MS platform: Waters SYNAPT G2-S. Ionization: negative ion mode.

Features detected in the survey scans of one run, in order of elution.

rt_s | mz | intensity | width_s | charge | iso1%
454 | 410.007 | 1.8e2 | 87 | - | -
454 | 569.121 | 1.6e2 | 26 | - | -
457 | 287.078 | 2.8e2 | 37 | - | -
457 | 499.175 | 2.4e2 | 41 | - | -
457 | 283.046 | 2.1e2 | 15 | - | -
457 | 114.893 | 2.0e2 | 52 | - | -
457 | 626.314 | 1.9e2 | 32 | - | -
457 | 239.003 | 1.7e2 | 38 | - | -
460 | 600.301 | 4.7e2 | 61 | 1 | 63
460 | 850.165 | 4.4e2 | 18 | - | -
460 | 571.282 | 4.2e2 | 52 | - | -
460 | 130.963 | 4.1e2 | 136 | - | -
460 | 967.298 | 3.8e2 | 148 | 1 | 41
460 | 340.978 | 2.7e2 | 41 | - | -
460 | 479.195 | 2.3e2 | 14 | - | -
460 | 463.135 | 2.3e2 | 122 | - | -
460 | 337.040 | 2.1e2 | 49 | - | -
460 | 222.923 | 2.0e2 | 23 | - | -
460 | 554.052 | 2.0e2 | 46 | - | -
460 | 1175.339 | 1.9e2 | 29 | - | -
463 | 950.315 | 5.0e2 | 61 | - | -
463 | 731.267 | 4.5e2 | 11 | - | -
463 | 716.205 | 4.2e2 | 46 | - | -
463 | 517.194 | 4.0e2 | 101 | - | -
463 | 363.083 | 2.6e2 | 110 | - | -
463 | 431.026 | 2.4e2 | 137 | - | -
463 | 180.924 | 2.4e2 | 55 | - | -
463 | 225.064 | 2.3e2 | 44 | - | -
463 | 773.197 | 2.3e2 | 165 | - | -
463 | 443.134 | 2.0e2 | 81 | - | -
467 | 267.042 | 4.1e2 | 17 | - | -
467 | 806.321 | 2.6e2 | 102 | - | -
467 | 245.890 | 2.4e2 | 113 | - | -
467 | 135.920 | 2.2e2 | 148 | - | -
467 | 336.102 | 2.2e2 | 189 | - | -
467 | 185.012 | 1.8e2 | 52 | - | -
467 | 627.215 | 1.8e2 | 32 | - | -
467 | 383.171 | 1.7e2 | 20 | - | -
467 | 489.092 | 1.7e2 | 26 | - | -
470 | 160.832 | 2.5e2 | 87 | - | -
470 | 103.937 | 2.2e2 | 79 | - | -
470 | 251.035 | 2.1e2 | 81 | - | -
470 | 481.117 | 1.6e2 | 37 | - | -
470 | 160.915 | 1.5e2 | 15 | - | -
476 | 249.713 | 3.3e2 | 96 | - | -
476 | 294.839 | 3.0e2 | 102 | - | -
476 | 328.062 | 2.6e2 | 43 | - | -
476 | 193.016 | 2.3e2 | 58 | - | -
476 | 441.134 | 2.0e2 | 309 | - | -
476 | 156.922 | 1.5e2 | 18 | - | -
479 | 849.231 | 4.8e2 | 15 | 1 | 50
479 | 267.044 | 3.6e2 | 136 | - | -
479 | 561.277 | 3.1e2 | 209 | - | -
479 | 381.230 | 3.1e2 | 122 | - | -
479 | 505.164 | 2.0e2 | 47 | - | -
479 | 529.103 | 1.9e2 | 15 | - | -
483 | 159.916 | 4.1e2 | 116 | - | -
483 | 533.184 | 2.7e2 | 64 | - | -
483 | 357.027 | 2.6e2 | 20 | - | -
483 | 582.292 | 2.1e2 | 29 | - | -
483 | 654.258 | 2.0e2 | 47 | - | -
483 | 327.132 | 1.9e2 | 23 | - | -
483 | 509.265 | 1.7e2 | 32 | - | -
486 | 812.272 | 2.9e2 | 12 | - | -
486 | 612.085 | 2.5e2 | 24 | - | -
486 | 229.004 | 2.1e2 | 38 | - | -
486 | 310.813 | 1.8e2 | 26 | - | -
486 | 160.952 | 1.8e2 | 23 | - | -
486 | 376.943 | 1.8e2 | 23 | - | -
489 | 832.196 | 5.6e2 | 17 | - | -
489 | 248.938 | 2.3e2 | 40 | - | -
489 | 295.072 | 2.1e2 | 23 | - | -
489 | 144.869 | 2.0e2 | 43 | - | -
489 | 290.031 | 1.8e2 | 32 | - | -
492 | 756.268 | 5.0e2 | 17 | - | -
492 | 487.123 | 3.2e2 | 32 | - | -
492 | 737.205 | 3.1e2 | 216 | - | -
492 | 323.042 | 2.6e2 | 26 | - | -
492 | 241.990 | 2.1e2 | 139 | - | -
492 | 337.109 | 2.0e2 | 66 | - | -
492 | 171.001 | 1.8e2 | 43 | - | -
496 | 292.836 | 3.1e2 | 70 | - | -
496 | 185.892 | 2.8e2 | 296 | - | -
496 | 443.135 | 2.1e2 | 17 | - | -
499 | 834.212 | 5.1e2 | 17 | 1 | 78
499 | 385.047 | 2.6e2 | 110 | - | -
499 | 227.080 | 2.2e2 | 23 | - | -
499 | 208.908 | 2.2e2 | 82 | - | -
499 | 378.014 | 2.0e2 | 23 | - | -
499 | 527.117 | 1.7e2 | 47 | - | -
499 | 161.831 | 1.7e2 | 20 | - | -
499 | 209.014 | 1.6e2 | 26 | - | -
502 | 725.239 | 5.4e2 | 17 | - | -
502 | 843.268 | 4.7e2 | 12 | - | -
502 | 395.110 | 2.9e2 | 151 | - | -
502 | 896.227 | 2.4e2 | 17 | - | -
502 | 312.986 | 2.4e2 | 20 | - | -
502 | 365.016 | 2.3e2 | 84 | - | -
502 | 565.108 | 1.9e2 | 26 | - | -
502 | 789.314 | 1.5e2 | 23 | - | -
